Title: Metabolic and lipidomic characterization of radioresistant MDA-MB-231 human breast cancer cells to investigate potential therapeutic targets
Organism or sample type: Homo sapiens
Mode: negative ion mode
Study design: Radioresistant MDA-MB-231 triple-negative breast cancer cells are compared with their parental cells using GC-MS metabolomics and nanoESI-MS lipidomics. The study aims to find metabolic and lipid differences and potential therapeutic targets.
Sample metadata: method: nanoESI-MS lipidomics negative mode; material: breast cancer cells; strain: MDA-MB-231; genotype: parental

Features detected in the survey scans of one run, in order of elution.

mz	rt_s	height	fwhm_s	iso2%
484.2	23	2.4e3	10	-
911.7	23	2.1e3	1	-
1015.6	23	2.1e3	2	-
1034.9	23	2.1e3	1	-
1069.6	23	2.0e3	2	-
1043.2	23	1.9e3	2	-
1014.3	23	1.8e3	2	-
857.4	23	1.8e3	2	-
1074.6	23	1.8e3	1	-
745.4	23	1.7e3	2	-
533.1	23	3.2e3	9	-
762.6	23	2.7e3	1	-
804.5	23	2.6e3	8	-
618.4	23	2.6e3	1	-
857.6	23	2.4e3	6	-
1093.7	23	2.3e3	5	-
1055.6	23	2.0e3	1	-
628.4	23	1.9e3	6	-
637.2	23	1.9e3	2	-
733.4	23	1.8e3	1	-
852.4	23	1.6e3	1	-
656.0	23	1.5e3	1	-
590.5	23	4.1e3	6	-
579.1	23	4.0e3	13	-
592.6	23	2.5e3	2	-
650.1	23	2.4e3	2	-
1089.6	23	2.2e3	8	-
1085.5	23	1.9e3	4	-
839.5	23	1.9e3	3	-
1082.9	23	1.9e3	3	-
1072.8	23	1.7e3	1	-
870.4	23	1.7e3	2	-
1010.5	23	1.7e3	1	-
511.7	23	1.6e3	1	-
644.4	23	1.5e3	1	-
660.0	23	1.5e3	1	-
627.9	23	1.4e3	1	-
860.2	23	1.3e3	1	-
639.6	23	2.8e3	6	-
581.2	23	2.7e3	2	-
1036.6	23	2.5e3	7	-
811.6	23	2.0e3	6	-
777.4	23	2.0e3	3	-
1011.4	23	2.0e3	2	-
1030.0	23	1.9e3	4	-
1061.3	23	1.9e3	1	-
723.6	23	1.5e3	3	-
655.2	23	1.5e3	1	-
571.0	23	1.4e3	1	-
891.8	23	1.3e3	1	-
1095.4	23	2.2e3	3	-
1034.6	23	2.2e3	3	-
600.9	23	2.0e3	7	-
633.7	23	1.9e3	3	-
659.1	23	1.6e3	1	-
763.2	23	1.5e3	3	-
613.2	23	3.8e3	2	-
1037.5	23	3.0e3	5	-
616.9	23	2.9e3	1	-
624.4	23	2.5e3	3	-
1016.5	23	1.7e3	1	-
541.2	23	1.4e3	1	-
812.3	23	2.9e3	2	-
509.8	23	2.8e3	6	-
1014.4	23	2.6e3	9	-
1087.9	23	2.4e3	7	-
748.2	23	2.4e3	1	-
1060.4	23	2.3e3	1	-
764.4	23	2.2e3	6	-
634.9	23	2.2e3	6	-
620.3	23	2.2e3	5	-
625.7	23	2.1e3	2	-
1067.0	23	2.1e3	1	-
848.5	23	1.9e3	1	-
602.2	23	1.8e3	1	-
762.9	23	1.8e3	1	-
644.9	23	1.8e3	1	-
659.3	23	1.6e3	1	-
1046.8	23	1.4e3	1	-
570.1	23	1.4e3	1	-
1098.4	23	1.4e3	2	-
1081.3	23	1.3e3	1	-
833.5	23	3.4e3	8	-
1064.0	23	3.1e3	5	-
792.4	23	2.5e3	6	-
625.0	23	2.2e3	7	-
865.4	23	2.0e3	4	-
601.9	23	1.9e3	6	-
1071.3	23	1.8e3	2	-
1084.3	23	1.7e3	2	-
574.1	23	1.5e3	3	-
1094.7	23	1.5e3	1	-
812.4	24	3.5e3	11	-
577.6	24	3.4e3	2	-
883.6	24	3.2e3	4	-
635.1	24	2.5e3	1	-
830.5	24	2.1e3	6	-
641.2	24	2.1e3	2	-
643.4	24	1.9e3	1	-
552.7	24	1.8e3	2	-
483.0	24	1.8e3	4	-
1058.2	24	1.6e3	2	-
576.1	24	4.2e3	7	-
810.5	24	3.9e3	3	-
575.7	24	3.2e3	1	-
631.2	24	3.0e3	6	-
621.0	24	2.5e3	7	-
634.7	24	2.5e3	2	-
1069.7	24	1.9e3	5	-
1086.9	24	1.9e3	2	-
619.8	24	1.9e3	1	-
733.4	24	1.6e3	1	-
660.6	24	1.6e3	2	-
693.6	24	1.5e3	2	-
577.1	24	3.4e3	8	-
831.8	24	3.1e3	3	-
613.6	24	2.9e3	2	-
626.4	24	2.9e3	1	-
648.2	24	2.7e3	4	-
862.5	24	2.7e3	5	-
783.3	24	2.5e3	4	-
1091.1	24	2.4e3	4	-
1037.3	24	2.2e3	8	-
708.5	24	1.8e3	1	-
1112.3	24	1.7e3	1	-
483.2	24	1.6e3	2	-
648.7	24	1.4e3	2	-
510.2	24	3.5e3	12	-
632.8	24	2.8e3	9	-
816.4	24	2.8e3	9	-
810.7	24	2.4e3	2	-
575.0	24	2.3e3	4	-
639.8	24	2.3e3	2	-
1042.0	24	2.2e3	2	-
840.4	24	2.1e3	1	-
1092.7	24	1.9e3	1	-
1033.8	24	1.7e3	1	-
658.5	24	1.7e3	2	-
604.0	24	1.6e3	2	-
1047.0	24	1.3e3	1	-
836.7	24	4.1e3	1	-
887.0	24	3.9e3	2	-
613.7	24	3.2e3	7	-
793.4	24	2.4e3	5	-
732.4	24	2.3e3	3	-
622.1	24	2.2e3	3	-
576.7	24	2.1e3	2	-
822.5	24	2.0e3	5	-
839.7	24	1.9e3	1	-
1086.3	24	1.8e3	4	-
1044.2	24	1.7e3	2	-
675.1	24	1.6e3	2	-
551.0	24	3.2e3	11	-
716.6	24	2.6e3	6	-
1069.3	24	2.5e3	6	-
873.6	24	2.2e3	2	-
658.9	24	2.1e3	3	-
830.9	24	1.7e3	2	-
1076.2	24	1.6e3	1	-
617.0	24	3.6e3	8	-
589.8	24	3.6e3	1	-
888.8	24	2.9e3	2	-
1063.5	24	2.9e3	4	-
883.6	24	2.6e3	3	-
641.9	24	2.6e3	13	-
648.2	24	2.6e3	8	-
1114.7	24	1.4e3	2	-
600.1	25	3.6e3	7	-
750.6	25	3.2e3	8	-
615.1	25	3.2e3	7	-
744.6	25	2.8e3	5	-
624.4	25	2.6e3	2	-
820.5	25	2.6e3	4	-
643.2	25	2.4e3	4	-
890.6	25	2.3e3	2	-
647.1	25	2.2e3	2	-
548.1	25	2.1e3	5	-
858.5	25	2.0e3	3	-
666.2	25	2.0e3	2	-
772.6	25	1.9e3	5	-
1031.5	25	1.7e3	1	-
871.2	25	1.6e3	1	-
645.9	25	1.5e3	1	-
1085.0	25	1.5e3	3	-
1038.7	25	3.3e3	7	-
633.7	25	2.8e3	2	-
640.6	25	2.1e3	3	-
604.7	25	2.0e3	2	-
541.3	25	2.0e3	1	-
860.6	25	1.9e3	2	-
524.3	25	1.9e3	2	-
794.2	25	1.7e3	1	-
1093.6	25	1.7e3	1	-
659.5	25	1.6e3	2	-
913.6	25	1.6e3	1	-
604.3	25	1.5e3	1	-
834.4	25	4.2e3	7	-
558.0	25	3.4e3	5	-
632.3	25	3.3e3	13	-
775.5	25	3.3e3	8	-
592.8	25	2.9e3	2	-
581.5	25	2.4e3	3	-
553.2	25	2.4e3	8	-
549.7	25	2.4e3	1	-
576.8	25	2.3e3	2	-
1069.9	25	2.3e3	1	-
1035.5	25	2.1e3	4	-
875.7	25	1.9e3	3	-
778.4	25	1.8e3	3	-
847.5	25	1.7e3	2	-
1010.5	25	1.6e3	1	-
791.5	25	3.1e3	5	-
871.5	25	1.8e3	1	-
655.1	25	1.6e3	1	-
884.4	25	1.6e3	3	-
1085.9	25	1.5e3	1	-
618.1	25	3.5e3	2	-
634.2	25	3.2e3	7	-
792.4	25	3.0e3	4	-
599.2	25	2.7e3	7	-
1034.1	25	1.8e3	2	-
802.5	25	1.7e3	2	-
1082.6	25	1.7e3	3	-
605.1	25	1.7e3	2	-
524.1	25	1.6e3	1	-
620.4	25	1.6e3	4	-
824.3	25	1.4e3	1	-
550.6	25	3.6e3	5	-
1062.4	25	2.6e3	9	-
1088.2	25	2.4e3	3	-
872.5	25	2.3e3	5	-
618.5	25	2.1e3	1	-
572.3	25	1.6e3	2	-
1095.1	25	1.5e3	1	-
602.4	25	1.4e3	1	-
552.2	25	4.2e3	7	-
540.3	25	3.2e3	4	-
889.4	25	2.3e3	2	-
1015.8	25	2.1e3	1	-
570.3	25	2.1e3	12	-
643.0	25	2.0e3	1	-
986.6	25	2.0e3	6	-
650.2	25	1.8e3	3	-
602.1	25	1.8e3	2	-
659.8	25	1.8e3	2	-
757.0	25	1.7e3	1	-
655.5	25	1.7e3	1	-
1047.4	25	1.6e3	1	-
862.6	25	3.2e3	6	-
580.8	25	2.9e3	4	-
1068.7	25	2.8e3	7	-
640.2	25	2.7e3	2	-
575.4	25	2.6e3	12	-
623.1	25	2.3e3	9	-
911.6	25	2.1e3	6	-
841.5	25	1.9e3	2	-
1012.9	25	1.8e3	1	-
481.0	25	1.3e3	1	-
533.8	26	3.2e3	11	-
783.5	26	3.0e3	5	-
618.1	26	3.0e3	5	-
790.0	26	2.7e3	2	-
581.6	26	2.7e3	7	-
911.5	26	2.4e3	5	-
766.7	26	2.3e3	1	-
623.1	26	2.3e3	11	-
1037.9	26	2.2e3	10	-
820.4	26	2.0e3	4	-
555.1	26	1.8e3	7	-
756.3	26	1.5e3	1	-
538.7	26	4.1e3	5	-
1042.1	26	3.2e3	16	-
805.4	26	3.0e3	4	-
1069.0	26	2.6e3	3	-
766.5	26	2.6e3	4	-
1031.0	26	2.4e3	3	-
599.4	26	2.4e3	10	-
890.7	26	2.3e3	2	-
820.3	26	2.2e3	1	-
840.4	26	2.1e3	1	-
1098.4	26	2.0e3	1	-
1044.4	26	1.8e3	1	-
1016.6	26	1.8e3	3	-
842.4	26	1.8e3	2	-
1071.0	26	1.7e3	4	-
621.5	26	1.7e3	3	-
647.2	26	1.6e3	3	-
723.5	26	1.5e3	1	-
851.4	26	1.5e3	2	-
1055.6	26	1.5e3	1	-
593.3	26	4.1e3	5	-
1040.5	26	4.1e3	8	-
593.1	26	4.1e3	4	-
1065.7	26	3.4e3	4	-
719.6	26	3.1e3	5	-
630.8	26	3.0e3	10	-
624.1	26	2.8e3	11	-
619.2	26	2.3e3	3	-
601.1	26	2.0e3	3	-
1044.0	26	1.9e3	2	-
540.7	26	1.8e3	1	-
869.3	26	1.7e3	2	-
1034.7	26	1.6e3	2	-
782.1	26	1.5e3	3	-
743.6	26	1.5e3	1	-
556.4	26	3.2e3	6	-
1041.0	26	3.0e3	1	-
811.1	26	2.3e3	3	-
773.6	26	2.3e3	5	-
508.1	26	2.1e3	3	-
794.5	26	1.8e3	2	-
874.3	26	1.7e3	1	-
660.3	26	1.5e3	1	-
1027.8	26	1.4e3	1	-
868.5	26	1.4e3	1	-
779.7	26	1.3e3	1	-
809.7	26	3.9e3	11	-
819.4	26	3.4e3	9	-
632.2	26	3.2e3	3	-
721.6	26	3.0e3	7	-
1042.4	26	2.7e3	15	-
642.1	26	2.5e3	10	-
845.5	26	2.5e3	9	-
656.6	26	2.0e3	2	-
744.8	26	1.8e3	1	-
783.2	26	1.7e3	1	-
821.7	26	1.6e3	1	-
1057.7	26	1.6e3	1	-
1092.8	26	1.3e3	1	-
805.3	26	3.2e3	5	-
722.6	26	2.8e3	4	-
600.9	26	2.6e3	10	-
619.0	26	2.3e3	9	-
1087.2	26	2.3e3	4	-
644.1	26	2.2e3	6	-
763.4	26	2.2e3	4	-
1061.0	26	2.1e3	3	-
569.4	26	2.1e3	2	-
1095.9	26	2.0e3	4	-
625.1	26	2.0e3	8	-
1116.5	26	1.8e3	1	-
1110.6	26	1.7e3	1	-
1054.1	26	1.5e3	1	-
889.7	26	2.9e3	2	-
633.9	26	2.6e3	4	-
1061.4	26	2.3e3	6	-
777.4	26	2.3e3	3	-
1012.3	26	2.0e3	1	-
1084.6	26	1.8e3	1	-
638.9	26	1.8e3	5	-
657.1	26	1.7e3	1	-
554.5	26	1.6e3	2	-
794.7	26	1.5e3	1	-
734.3	26	1.3e3	1	-
775.5	26	3.0e3	4	-
550.9	26	2.3e3	1	-
628.1	26	2.1e3	8	-
1043.3	26	1.9e3	2	-
751.5	26	1.9e3	5	-
721.9	26	1.8e3	1	-
871.6	26	1.8e3	4	-
1026.5	26	1.8e3	1	-
1053.7	26	1.7e3	1	-
1015.5	26	1.7e3	4	-
1050.4	26	1.6e3	1	-
667.1	26	1.4e3	1	-
1012.4	27	3.2e3	8	-
722.5	27	2.6e3	4	-
484.2	27	2.3e3	4	-
854.4	27	2.2e3	1	-
637.9	27	1.9e3	4	-
873.6	27	1.8e3	2	-
648.7	27	1.7e3	1	-
909.7	27	1.6e3	1	-
758.4	27	4.0e3	1	-
540.1	27	3.7e3	6	-
597.0	27	3.3e3	2	-
1068.8	27	3.0e3	5	-
1063.5	27	2.8e3	3	-
791.4	27	2.6e3	4	-
1086.7	27	2.4e3	4	-
767.6	27	2.2e3	4	-
638.2	27	2.2e3	9	-
862.9	27	2.1e3	1	-
888.2	27	2.1e3	1	-
642.4	27	2.0e3	7	-
677.3	27	1.8e3	1	-
1112.2	27	1.8e3	3	-
1046.6	27	1.7e3	1	-
795.5	27	1.7e3	1	-
574.1	27	1.6e3	3	-
813.1	27	1.6e3	1	-
733.3	27	1.6e3	2	-
607.6	27	3.9e3	3	-
718.8	27	3.1e3	1	-
1067.5	27	3.1e3	1	-
773.6	27	2.7e3	7	-
746.5	27	2.6e3	6	-
805.8	27	2.5e3	3	-
1091.8	27	1.8e3	1	-
